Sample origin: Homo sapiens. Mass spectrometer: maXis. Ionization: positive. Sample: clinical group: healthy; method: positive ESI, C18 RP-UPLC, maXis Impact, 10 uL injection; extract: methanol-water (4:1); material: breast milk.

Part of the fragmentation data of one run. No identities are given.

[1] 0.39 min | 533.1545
362.098 (100), 191.038 (39), 272.064 (36), 353.090 (32), 182.034 (22), 263.061 (22), 281.070 (19), 344.085 (18), 200.044 (14), 321.049 (13), 279.038 (9), 261.028 (9), 363.098 (7), 381.074 (5), 363.058 (4), 242.052 (4), 354.090 (3), 170.032 (3)

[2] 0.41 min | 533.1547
362.097 (100), 272.065 (54), 191.038 (42), 353.092 (41), 281.069 (25), 263.060 (23), 200.045 (21), 182.034 (17), 321.050 (13), 344.086 (12), 279.039 (11), 261.026 (10), 332.086 (8), 363.100 (7), 363.059 (6), 251.062 (5), 201.008 (4), 173.030 (4), 282.071 (3), 381.067 (3), 323.078 (3), 322.049 (3), 273.066 (3)

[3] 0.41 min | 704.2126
365.105 (100), 362.097 (22), 163.060 (10), 366.108 (7), 325.113 (4), 353.091 (3), 145.050 (3)

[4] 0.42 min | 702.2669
362.096 (100), 163.061 (47), 325.114 (21), 365.104 (17), 353.093 (15), 145.049 (14), 272.066 (9), 363.097 (6), 281.069 (6), 343.123 (5), 127.039 (4), 164.064 (4), 263.059 (4), 344.086 (4)

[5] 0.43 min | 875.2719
362.097 (100), 533.156 (13), 363.099 (6), 353.092 (5), 533.657 (5)

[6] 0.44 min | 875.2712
362.096 (100), 533.155 (12), 363.100 (10), 533.655 (5), 353.089 (4)

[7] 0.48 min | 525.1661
184.073 (100), 183.051 (62), 264.076 (43), 354.104 (42), 263.060 (41), 305.071 (36), 245.051 (30), 383.101 (29), 174.044 (26), 255.074 (26), 306.074 (24), 345.102 (23), 365.098 (19), 182.078 (18), 273.087 (16), 336.102 (14), 187.046 (14), 347.085 (13), 349.074 (13), 246.064 (13), 346.108 (13), 175.043 (12), 265.056 (12), 288.058 (11), 407.107 (11), 272.066 (11), 223.048 (11), 367.098 (11)

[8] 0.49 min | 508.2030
120.081 (100), 166.086 (78), 365.107 (12), 121.085 (8), 167.089 (7), 131.051 (5), 149.059 (5), 145.051 (5)

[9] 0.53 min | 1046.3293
362.096 (100), 533.154 (52), 365.106 (19), 533.657 (19), 163.061 (9), 363.101 (8), 343.121 (6), 325.118 (6)

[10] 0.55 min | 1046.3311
362.097 (100), 533.152 (45), 533.656 (18), 365.104 (17), 363.096 (13), 325.113 (11), 343.122 (6), 534.149 (4)

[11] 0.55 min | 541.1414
277.001 (100), 397.044 (38), 379.033 (32), 337.022 (31), 234.993 (17), 365.107 (16), 288.999 (12), 415.059 (12), 295.007 (11), 228.985 (10), 199.024 (9), 145.054 (9), 232.984 (9), 371.085 (8), 352.076 (8), 290.002 (8), 97.028 (8), 99.060 (8), 362.102 (7), 126.052 (7), 252.993 (7), 198.971 (7), 127.047 (6), 156.960 (6), 361.920 (6), 250.046 (6), 271.049 (6), 319.083 (6)

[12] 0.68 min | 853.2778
511.163 (100), 204.088 (24), 512.161 (19), 365.104 (13), 138.055 (7), 186.077 (6), 366.143 (5), 508.157 (3), 187.077 (3)

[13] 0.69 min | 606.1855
362.097 (100), 435.123 (53), 264.065 (28), 365.107 (26), 353.093 (21), 279.036 (14), 281.069 (13), 321.047 (13), 363.099 (13), 436.121 (12), 364.093 (10), 138.056 (9), 263.061 (8), 272.068 (7), 381.068 (7), 344.091 (7), 367.146 (6), 134.022 (6), 603.142 (5), 255.058 (5), 161.028 (5), 417.112 (5), 91.039 (5), 263.037 (5), 349.069 (5), 264.204 (5), 100.046 (5), 179.038 (5)

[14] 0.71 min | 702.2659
362.096 (100), 163.061 (33), 145.050 (17), 353.093 (17), 365.105 (16), 325.113 (14), 281.073 (8), 272.069 (7), 363.099 (7), 127.040 (6), 263.060 (5), 343.122 (5), 91.042 (4)

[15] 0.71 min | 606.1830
362.098 (100), 353.090 (39), 435.127 (33), 365.103 (28), 281.067 (18), 191.038 (15), 264.072 (15), 261.025 (12), 283.066 (9), 273.071 (9), 362.151 (8), 191.993 (8), 182.035 (8), 272.064 (8), 333.049 (8), 85.033 (8), 321.046 (8), 345.054 (7), 466.158 (7), 200.044 (6), 168.102 (6), 376.958 (6), 347.094 (6), 262.137 (6), 242.052 (6), 444.000 (5), 460.982 (5), 281.041 (5)

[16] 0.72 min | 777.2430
362.096 (100), 435.124 (98), 433.022 (47), 353.094 (31), 277.003 (21), 435.022 (16), 397.044 (14), 295.018 (14), 365.104 (14), 272.070 (13), 337.027 (13), 379.037 (12), 398.042 (12), 281.074 (10), 603.139 (9), 282.069 (9), 264.061 (8), 339.020 (8), 99.046 (8), 389.045 (8), 276.056 (7), 364.091 (7), 415.044 (7), 437.143 (7), 362.653 (7), 415.084 (7), 294.027 (6), 366.100 (6)

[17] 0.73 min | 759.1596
483.100 (100), 321.050 (55), 603.143 (47), 279.043 (46), 435.059 (40), 417.041 (25), 393.067 (16), 484.107 (12), 261.026 (11), 419.046 (10), 168.063 (9), 418.039 (9), 158.997 (9), 604.152 (8), 437.042 (8), 365.098 (7), 297.043 (7), 485.109 (6), 398.036 (6), 333.050 (6), 382.882 (5), 545.151 (5), 446.060 (5), 603.087 (5), 526.604 (5), 615.036 (5), 436.092 (5), 709.190 (5)

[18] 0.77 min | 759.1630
483.101 (100), 435.059 (58), 321.048 (58), 417.048 (47), 603.147 (32), 279.038 (23), 365.108 (20), 261.029 (19), 484.111 (19), 604.133 (11), 441.086 (10), 170.994 (9), 543.129 (9), 418.072 (8), 393.070 (8), 322.057 (8), 436.061 (8), 417.097 (8), 337.991 (8), 269.010 (8), 437.062 (7), 219.018 (7), 419.038 (7), 305.090 (7), 607.119 (7), 420.052 (6), 518.556 (6), 514.113 (6)

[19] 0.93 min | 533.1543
362.099 (100), 353.092 (39), 272.066 (35), 191.037 (26), 281.072 (26), 200.044 (22), 263.064 (18), 344.086 (10), 261.035 (10), 381.070 (10), 363.099 (8), 242.059 (8), 182.034 (7), 321.048 (6), 207.011 (6), 279.037 (6), 224.044 (6), 97.026 (6), 374.018 (6), 332.088 (6), 243.015 (5), 264.061 (5), 196.996 (4), 162.041 (4), 170.039 (4), 192.041 (4), 366.108 (4), 274.065 (4)

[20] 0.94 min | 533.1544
362.097 (100), 191.037 (51), 272.066 (35), 263.060 (32), 279.036 (25), 281.071 (25), 353.088 (21), 200.050 (12), 182.031 (12), 344.084 (12), 261.020 (9), 243.012 (9), 363.061 (9), 209.049 (8), 321.045 (8), 381.066 (8), 145.013 (7), 310.067 (6), 386.933 (6), 299.990 (6), 323.078 (6), 300.028 (6), 355.082 (6), 320.904 (5), 226.004 (5), 318.980 (5), 219.013 (5), 253.078 (5)

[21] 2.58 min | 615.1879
337.105 (100), 338.109 (16), 301.070 (12), 339.110 (4), 358.123 (3)

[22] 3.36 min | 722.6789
116.070 (100), 371.227 (89), 298.176 (67), 183.148 (55), 157.097 (52), 211.144 (48), 668.396 (48), 153.101 (40), 197.166 (39), 650.387 (35), 240.130 (33), 295.145 (31), 309.153 (30), 185.095 (28), 327.167 (26), 313.149 (26), 468.277 (25), 101.070 (25), 353.216 (24), 215.142 (24), 258.147 (24), 354.206 (23), 202.119 (23), 381.253 (22), 581.366 (21), 555.311 (20), 669.410 (20), 370.171 (19)

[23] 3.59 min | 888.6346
286.176 (100), 211.145 (35), 183.147 (25), 120.079 (24), 191.120 (13), 287.178 (12), 219.113 (11), 385.244 (8), 189.120 (7), 775.400 (7), 212.149 (7), 129.065 (7), 778.161 (7), 148.064 (6), 348.162 (6), 581.055 (6), 171.078 (5), 84.045 (5), 865.073 (5), 598.040 (5), 518.247 (5), 687.311 (5), 101.070 (5), 850.793 (5), 263.130 (5), 787.363 (5), 349.165 (5), 868.148 (5)

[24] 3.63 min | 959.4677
286.176 (100), 211.144 (23), 183.149 (22), 287.178 (20), 189.123 (8), 858.666 (4), 288.178 (4), 858.897 (4), 385.249 (4), 788.121 (3), 242.149 (3)

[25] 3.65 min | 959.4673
286.174 (100), 183.150 (38), 211.143 (27), 858.896 (15), 287.179 (15), 859.403 (8), 189.127 (8), 184.155 (7), 863.160 (6), 101.075 (6), 830.359 (5), 888.156 (5), 807.696 (5), 385.240 (5), 858.389 (5), 632.314 (5), 839.468 (5), 669.301 (5), 947.612 (5), 721.652 (5), 854.440 (4), 870.243 (4), 171.111 (4), 633.466 (4), 912.687 (4), 212.154 (4), 731.068 (4), 764.995 (4)

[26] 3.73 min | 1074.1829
286.175 (100), 287.179 (16), 183.150 (12), 211.146 (11), 385.239 (8), 184.155 (6), 980.137 (6), 401.226 (5), 189.121 (5), 979.453 (5), 284.152 (5), 979.798 (5), 946.093 (5), 383.235 (5), 227.070 (4), 902.737 (4), 979.127 (4), 1011.472 (4), 286.222 (4), 315.126 (4), 891.059 (4), 902.049 (3), 673.335 (3), 112.090 (3), 869.045 (3), 659.285 (3), 120.999 (3), 161.093 (3)

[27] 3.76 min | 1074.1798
286.177 (100), 287.179 (25), 183.147 (15), 211.145 (14), 244.094 (10), 386.252 (9), 284.158 (9), 259.102 (8), 804.435 (8), 693.376 (8), 1040.162 (7), 845.723 (7), 862.259 (7), 851.668 (7), 946.163 (7), 940.434 (7), 775.340 (7), 902.379 (6), 624.329 (6), 903.895 (6), 940.089 (6), 184.148 (6), 368.209 (6), 845.380 (5), 776.155 (5), 858.440 (5), 903.090 (5), 800.954 (5)

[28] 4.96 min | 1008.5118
226.118 (100), 183.150 (33), 211.147 (29), 198.122 (26), 436.257 (18), 339.202 (17), 340.162 (15), 324.221 (15), 212.144 (14), 129.102 (13), 115.089 (13), 323.168 (12), 101.072 (12), 169.133 (12), 233.126 (11), 500.270 (11), 339.225 (11), 662.427 (11), 282.177 (10), 86.099 (10), 226.156 (10), 912.501 (10), 110.072 (10), 716.346 (10), 730.417 (10), 243.147 (10), 677.394 (10), 227.126 (9)

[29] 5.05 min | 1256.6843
226.118 (100), 183.149 (72), 436.251 (44), 211.143 (35), 268.163 (35), 169.096 (33), 440.253 (28), 198.128 (27), 367.237 (22), 323.170 (22), 410.237 (21), 453.241 (20), 318.139 (20), 200.145 (20), 1143.641 (18), 625.366 (18), 578.311 (16), 184.151 (16), 478.274 (16), 110.073 (16), 115.086 (16), 712.435 (16), 365.206 (15), 1144.612 (15), 233.125 (15), 325.223 (15), 566.330 (15), 598.282 (15)

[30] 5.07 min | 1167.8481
226.118 (100), 183.147 (98), 211.145 (67), 436.253 (66), 323.171 (45), 862.470 (43), 640.371 (41), 1143.651 (40), 1059.613 (34), 624.372 (32), 640.881 (32), 598.300 (31), 905.476 (30), 697.374 (28), 327.168 (27), 354.170 (25), 511.292 (25), 242.149 (25), 397.220 (24), 421.275 (24), 1060.621 (24), 198.122 (23), 339.196 (22), 226.154 (22), 437.257 (22), 260.102 (22), 448.226 (21), 753.444 (21)
